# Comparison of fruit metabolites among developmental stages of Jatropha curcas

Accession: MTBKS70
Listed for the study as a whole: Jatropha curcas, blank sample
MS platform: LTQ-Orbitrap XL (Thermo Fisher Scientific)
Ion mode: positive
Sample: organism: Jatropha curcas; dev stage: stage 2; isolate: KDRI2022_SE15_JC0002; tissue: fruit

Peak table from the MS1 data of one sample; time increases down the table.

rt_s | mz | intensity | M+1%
835 | 582.239 | 2.6e5 | -
835 | 420.186 | 1.4e5 | -
837 | 348.176 | 2.5e5 | 15
837 | 173.076 | 2.4e5 | -
837 | 370.368 | 2.4e5 | 26
837 | 478.389 | 2.2e5 | 33
837 | 375.187 | 1.1e5 | -
837 | 150.073 | 1.0e5 | -
837 | 199.180 | 7.7e4 | -
837 | 318.202 | 7.5e4 | -
837 | 283.129 | 7.3e4 | -
837 | 497.115 | 7.2e4 | -
837 | 345.144 | 7.1e4 | -
839 | 418.171 | 3.6e5 | 26
839 | 1188.801 | 2.5e5 | 61
839 | 362.192 | 1.1e5 | -
839 | 267.134 | 9.5e4 | -
839 | 384.347 | 9.1e4 | -
839 | 238.201 | 8.7e4 | -
839 | 235.176 | 8.7e4 | -
839 | 348.130 | 7.6e4 | -
839 | 336.311 | 7.4e4 | -
839 | 250.238 | 7.0e4 | -
839 | 342.337 | 7.0e4 | 19
839 | 411.700 | 6.6e4 | -
841 | 332.181 | 1.2e5 | -
841 | 452.176 | 1.1e5 | -
841 | 304.150 | 1.0e5 | -
841 | 177.102 | 8.8e4 | -
843 | 177.034 | 4.1e5 | -
843 | 547.237 | 2.3e5 | -
843 | 412.254 | 7.9e4 | -
844 | 163.096 | 2.1e5 | -
844 | 276.155 | 1.9e5 | -
844 | 325.149 | 1.7e5 | -
844 | 145.086 | 1.2e5 | -
844 | 352.684 | 1.0e5 | 31
846 | 297.108 | 4.5e5 | 17
846 | 376.171 | 2.8e5 | -
846 | 318.166 | 2.1e5 | 13
846 | 350.193 | 1.9e5 | 31
846 | 390.187 | 1.4e5 | -
846 | 286.092 | 1.1e5 | -
846 | 545.944 | 9.3e4 | -
846 | 144.048 | 8.0e4 | -
846 | 332.170 | 7.1e4 | -
848 | 361.034 | 3.8e5 | 13
848 | 329.128 | 2.1e5 | -
848 | 162.523 | 9.9e4 | -
848 | 503.246 | 9.5e4 | -
848 | 171.528 | 7.2e4 | -
850 | 267.047 | 4.3e5 | 12
850 | 315.029 | 4.0e5 | 13
850 | 513.082 | 3.9e5 | 18
850 | 757.140 | 3.7e5 | 33
850 | 157.050 | 2.9e5 | 7
850 | 199.060 | 2.5e5 | -
850 | 264.039 | 2.0e5 | 23
850 | 1001.199 | 2.0e5 | 52
850 | 283.021 | 1.8e5 | -
850 | 429.514 | 1.8e5 | 55
850 | 559.087 | 1.8e5 | 24
850 | 183.036 | 1.5e5 | -
850 | 305.123 | 1.5e5 | -
850 | 121.028 | 1.3e5 | -
850 | 508.097 | 1.2e5 | 37
850 | 111.044 | 1.1e5 | -
850 | 386.068 | 1.1e5 | 44
850 | 1101.215 | 8.7e4 | -
850 | 489.124 | 8.3e4 | -
850 | 436.076 | 8.0e4 | 32
850 | 611.122 | 7.7e4 | -
850 | 191.034 | 7.0e4 | -
851 | 121.086 | 6.6e5 | 10
851 | 606.166 | 2.8e5 | 31
851 | 857.156 | 2.5e5 | 36
851 | 281.113 | 2.3e5 | 11
851 | 149.060 | 1.9e5 | -
851 | 153.018 | 1.5e5 | 16
851 | 311.124 | 1.2e5 | -
851 | 613.098 | 1.1e5 | 41
851 | 706.182 | 1.1e5 | -
851 | 982.452 | 1.1e5 | 84
851 | 153.017 | 9.9e4 | 25
851 | 314.047 | 9.6e4 | 29
851 | 543.043 | 8.2e4 | -
851 | 375.086 | 6.7e4 | -
851 | 415.045 | 6.5e4 | -
853 | 683.103 | 1.7e5 | -
853 | 467.082 | 1.3e5 | 27
853 | 439.045 | 1.1e5 | -
853 | 664.172 | 9.3e4 | -
855 | 485.050 | 1.9e5 | 24
855 | 260.160 | 1.8e5 | -
855 | 138.112 | 1.7e5 | -
855 | 103.075 | 1.7e5 | -
855 | 288.192 | 1.5e5 | -
855 | 783.119 | 1.2e5 | -
855 | 166.144 | 1.0e5 | -
855 | 143.068 | 8.8e4 | -
857 | 609.066 | 4.2e5 | 26
857 | 290.171 | 2.4e5 | 15
857 | 709.082 | 1.7e5 | 28
857 | 1124.681 | 1.3e5 | 34
857 | 389.203 | 8.6e4 | -
857 | 296.824 | 8.4e4 | -
859 | 418.170 | 2.3e5 | -
859 | 182.081 | 1.4e5 | -
859 | 345.144 | 1.3e5 | -
859 | 173.076 | 1.2e5 | -
859 | 182.985 | 1.1e5 | -
859 | 320.134 | 8.2e4 | -
860 | 383.019 | 5.1e5 | 15
860 | 540.612 | 5.0e5 | 87
860 | 317.182 | 3.9e5 | 16
860 | 181.073 | 2.7e5 | -
860 | 195.088 | 2.1e5 | 8
860 | 307.001 | 1.6e5 | -
860 | 186.076 | 1.5e5 | -
860 | 246.145 | 1.4e5 | -
860 | 401.029 | 1.3e5 | -
860 | 605.272 | 1.3e5 | 107
860 | 416.250 | 1.0e5 | -
860 | 141.959 | 9.7e4 | -
860 | 158.071 | 6.7e4 | -
860 | 334.197 | 6.7e4 | -
860 | 155.023 | 6.6e4 | -
860 | 361.139 | 6.5e4 | -
862 | 535.030 | 5.9e5 | 23
862 | 544.261 | 2.7e5 | 25
862 | 171.029 | 2.7e5 | 11
862 | 348.176 | 2.0e5 | 18
862 | 320.181 | 1.7e5 | -
862 | 504.171 | 1.7e5 | 25
862 | 705.051 | 1.6e5 | 26
862 | 367.150 | 1.6e5 | -
862 | 487.144 | 1.6e5 | 25
862 | 469.134 | 1.6e5 | 18
862 | 1123.678 | 1.5e5 | -
862 | 365.008 | 1.4e5 | 14
862 | 545.071 | 1.3e5 | 25
862 | 146.018 | 1.2e5 | -
862 | 166.531 | 1.1e5 | -
862 | 391.219 | 1.0e5 | -
862 | 288.173 | 7.0e4 | -
862 | 375.187 | 6.9e4 | -
862 | 304.187 | 6.7e4 | -
864 | 219.134 | 3.9e5 | -
864 | 301.050 | 3.3e5 | 13
864 | 359.229 | 9.0e4 | -
866 | 362.192 | 2.4e5 | -
866 | 275.832 | 1.5e5 | -
866 | 159.065 | 1.4e5 | -
866 | 318.202 | 1.3e5 | -
866 | 483.113 | 9.5e4 | -
868 | 413.038 | 5.6e5 | 11
868 | 607.018 | 3.1e5 | 21
868 | 333.081 | 2.5e5 | -
868 | 465.102 | 2.2e5 | -
868 | 274.176 | 1.2e5 | -
868 | 180.087 | 1.2e5 | -
868 | 202.107 | 1.1e5 | -
868 | 304.150 | 9.5e4 | -
868 | 350.108 | 8.0e4 | -
868 | 177.076 | 7.0e4 | -
868 | 435.020 | 6.9e4 | -
870 | 842.096 | 3.4e5 | 29
870 | 478.023 | 1.6e5 | -
870 | 483.002 | 1.4e5 | -
870 | 1016.431 | 1.3e5 | 86
870 | 215.103 | 1.2e5 | -
870 | 492.012 | 9.7e4 | -
870 | 507.984 | 8.5e4 | -
870 | 497.054 | 8.3e4 | -
870 | 260.043 | 8.1e4 | -
870 | 849.028 | 6.5e4 | -
872 | 332.181 | 1.7e5 | -
872 | 127.050 | 7.9e4 | -
874 | 199.060 | 1.5e5 | -
874 | 390.187 | 1.1e5 | -
874 | 181.049 | 8.1e4 | -
874 | 304.186 | 7.7e4 | -
875 | 415.219 | 6.6e5 | 14
875 | 757.197 | 1.1e5 | 40
875 | 867.213 | 8.5e4 | 41
877 | 246.145 | 1.3e5 | -
877 | 319.102 | 1.2e5 | -
877 | 590.267 | 1.2e5 | -
877 | 548.256 | 1.1e5 | -
877 | 180.136 | 8.4e4 | -
877 | 302.171 | 8.3e4 | -
879 | 654.203 | 2.1e5 | -
879 | 166.091 | 1.7e5 | -
879 | 472.181 | 1.6e5 | -
879 | 506.150 | 1.5e5 | -
879 | 149.060 | 1.4e5 | -
879 | 167.083 | 1.1e5 | -
879 | 166.080 | 9.9e4 | -
879 | 166.094 | 9.0e4 | -
879 | 507.254 | 8.9e4 | -
879 | 166.096 | 7.5e4 | -
879 | 166.097 | 6.7e4 | -
880 | 192.581 | 3.3e5 | 19
880 | 324.129 | 1.5e5 | -
880 | 447.209 | 1.3e5 | -
880 | 385.113 | 1.3e5 | 25
880 | 184.068 | 1.2e5 | -
880 | 382.171 | 9.7e4 | -
880 | 568.203 | 8.6e4 | -
880 | 984.169 | 8.4e4 | 61
880 | 384.155 | 7.9e4 | -
882 | 290.171 | 2.0e5 | -
882 | 477.219 | 1.0e5 | -
882 | 176.032 | 9.4e4 | -
882 | 674.578 | 7.5e4 | -
882 | 501.160 | 6.4e4 | -
884 | 674.076 | 2.3e5 | -
884 | 673.825 | 1.9e5 | 79
884 | 189.076 | 8.4e4 | -
886 | 203.139 | 3.4e5 | -
886 | 368.145 | 1.9e5 | 20
886 | 249.127 | 1.3e5 | -
887 | 159.065 | 2.6e5 | -
887 | 295.129 | 2.1e5 | -
887 | 318.166 | 1.8e5 | -
887 | 310.149 | 1.4e5 | -
887 | 376.171 | 1.1e5 | -
887 | 360.213 | 8.8e4 | -
887 | 304.186 | 7.6e4 | -
887 | 344.177 | 7.0e4 | -
889 | 195.123 | 7.2e5 | 9
889 | 240.180 | 3.6e5 | 8
889 | 217.105 | 1.3e5 | -
889 | 212.149 | 1.3e5 | -
889 | 1119.726 | 9.8e4 | -
889 | 303.166 | 9.5e4 | -
891 | 243.170 | 2.6e5 | 11
891 | 348.176 | 7.7e4 | -
893 | 475.240 | 2.6e5 | -
893 | 333.177 | 1.3e5 | -
893 | 316.187 | 1.2e5 | 24
893 | 283.050 | 8.4e4 | -
893 | 102.013 | 7.8e4 | -
895 | 177.034 | 4.8e5 | -
895 | 233.149 | 1.8e5 | -
895 | 189.123 | 1.4e5 | -
895 | 251.034 | 1.1e5 | -
895 | 281.107 | 7.8e4 | -
895 | 507.183 | 7.0e4 | -
897 | 359.061 | 2.8e5 | 15
897 | 274.176 | 2.2e5 | -
897 | 247.111 | 2.0e5 | -
897 | 204.027 | 1.4e5 | -
897 | 384.115 | 1.3e5 | -
897 | 288.192 | 1.1e5 | -
897 | 260.160 | 1.1e5 | -
897 | 501.764 | 8.1e4 | -
897 | 461.260 | 7.6e4 | -
897 | 179.013 | 7.5e4 | -
899 | 334.845 | 2.9e5 | 56
899 | 138.055 | 2.0e5 | -
899 | 411.700 | 8.3e4 | -
900 | 188.038 | 3.7e5 | 6
900 | 286.176 | 9.5e4 | -
902 | 850.131 | 4.9e5 | 34
902 | 360.213 | 1.3e5 | -
902 | 843.125 | 7.1e4 | 63
904 | 227.103 | 1.1e5 | -
904 | 368.229 | 9.3e4 | -
904 | 758.208 | 9.1e4 | -
904 | 332.182 | 8.5e4 | -
904 | 815.094 | 7.2e4 | 47
906 | 290.081 | 2.8e5 | -
906 | 242.100 | 2.2e5 | -
906 | 150.049 | 1.3e5 | -
906 | 812.419 | 1.0e5 | -
906 | 310.140 | 9.1e4 | -
906 | 158.036 | 8.9e4 | -
906 | 258.074 | 8.8e4 | -
906 | 235.187 | 7.1e4 | -
906 | 235.175 | 7.1e4 | -
906 | 149.081 | 6.8e4 | -
907 | 657.807 | 2.0e5 | 66
907 | 220.122 | 1.8e5 | -
907 | 328.160 | 1.7e5 | -
907 | 276.155 | 1.7e5 | -
907 | 145.086 | 1.5e5 | -
907 | 163.097 | 9.6e4 | -
907 | 272.160 | 8.7e4 | -
907 | 235.186 | 7.0e4 | -
909 | 177.034 | 5.6e5 | 7
909 | 811.919 | 3.5e5 | -
909 | 218.060 | 1.8e5 | -
909 | 261.144 | 1.8e5 | -
909 | 1118.723 | 1.4e5 | -
909 | 235.175 | 7.1e4 | -
911 | 279.134 | 3.4e5 | 15
911 | 247.129 | 3.1e5 | 11
911 | 332.218 | 2.3e5 | -
911 | 346.197 | 2.1e5 | -
911 | 146.118 | 1.1e5 | -
911 | 298.150 | 9.7e4 | -
911 | 328.321 | 6.8e4 | -
913 | 130.008 | 2.8e5 | -
913 | 306.166 | 2.2e5 | -
913 | 134.987 | 1.8e5 | -
913 | 223.108 | 1.7e5 | -
913 | 837.118 | 1.6e5 | 29
913 | 504.230 | 1.2e5 | -
913 | 237.123 | 6.9e4 | -
915 | 242.084 | 1.6e5 | -
915 | 318.166 | 1.5e5 | -
915 | 344.181 | 1.4e5 | 17
915 | 158.117 | 1.0e5 | -
915 | 162.071 | 6.5e4 | -
917 | 333.081 | 1.3e5 | -
917 | 206.531 | 7.0e4 | -
917 | 411.951 | 6.6e4 | -
918 | 485.092 | 3.6e5 | 23
918 | 637.140 | 1.6e5 | 30
918 | 467.082 | 1.6e5 | 19
918 | 245.065 | 1.5e5 | -
918 | 799.193 | 1.1e5 | 33
918 | 361.172 | 7.3e4 | -
918 | 317.182 | 6.9e4 | -
920 | 145.050 | 7.2e5 | -
920 | 281.149 | 3.0e5 | -
920 | 816.219 | 1.3e5 | 41
922 | 347.192 | 1.5e5 | -
922 | 288.192 | 1.4e5 | -
924 | 394.098 | 1.5e5 | 14
924 | 377.071 | 1.5e5 | 15
924 | 360.132 | 1.3e5 | -
926 | 420.115 | 1.1e5 | -
926 | 332.218 | 9.1e4 | -
928 | 836.115 | 4.6e5 | -
928 | 350.144 | 2.0e5 | -
928 | 171.065 | 1.4e5 | -
928 | 359.229 | 1.2e5 | -
928 | 132.102 | 1.0e5 | -
928 | 743.202 | 7.6e4 | 36
930 | 761.213 | 2.4e5 | 34
930 | 304.150 | 8.5e4 | -
930 | 334.161 | 8.5e4 | -
930 | 778.240 | 7.8e4 | -
930 | 529.196 | 7.4e4 | -
932 | 244.039 | 4.9e5 | 8
932 | 307.060 | 2.9e5 | -
932 | 263.070 | 2.8e5 | -
932 | 349.107 | 1.7e5 | 12
932 | 115.039 | 1.6e5 | -
932 | 262.050 | 1.5e5 | -
932 | 360.213 | 1.3e5 | -
932 | 221.024 | 1.2e5 | -
932 | 203.013 | 1.2e5 | -
932 | 289.050 | 8.9e4 | -
932 | 127.028 | 8.8e4 | -
932 | 345.213 | 7.5e4 | -
932 | 144.065 | 7.3e4 | -
932 | 133.049 | 7.2e4 | -
932 | 939.068 | 6.8e4 | 40
932 | 388.219 | 6.6e4 | -
933 | 146.117 | 1.6e5 | -
933 | 333.647 | 1.3e5 | -
935 | 242.024 | 1.3e5 | -
935 | 508.771 | 8.8e4 | -
937 | 302.207 | 1.7e5 | -
937 | 478.239 | 7.7e4 | -
939 | 850.131 | 6.1e5 | 34
939 | 297.060 | 3.4e5 | 13
939 | 324.534 | 2.2e5 | 40
939 | 158.081 | 1.8e5 | -
939 | 499.071 | 1.7e5 | 22
939 | 254.087 | 1.6e5 | -
939 | 481.061 | 1.2e5 | 22
939 | 333.176 | 1.2e5 | -
939 | 481.204 | 8.4e4 | -
939 | 279.050 | 8.0e4 | -
939 | 317.182 | 7.5e4 | -
939 | 219.050 | 6.4e4 | -
941 | 801.078 | 4.4e5 | 42
941 | 783.067 | 3.0e5 | -
943 | 121.122 | 6.2e5 | -
943 | 315.071 | 5.1e5 | 14
943 | 231.170 | 3.6e5 | 7
943 | 536.204 | 2.2e5 | 58
943 | 290.171 | 1.7e5 | -
943 | 502.119 | 1.4e5 | 17
943 | 334.161 | 1.0e5 | -
943 | 359.145 | 9.2e4 | -
943 | 304.186 | 8.3e4 | -
943 | 184.618 | 7.4e4 | -
945 | 320.181 | 1.5e5 | -
945 | 449.534 | 6.9e4 | 38
947 | 243.134 | 3.7e5 | -
947 | 375.187 | 2.7e5 | 18
947 | 274.176 | 7.8e4 | -
947 | 704.185 | 7.0e4 | -
947 | 373.244 | 7.0e4 | -
949 | 294.637 | 1.8e5 | -
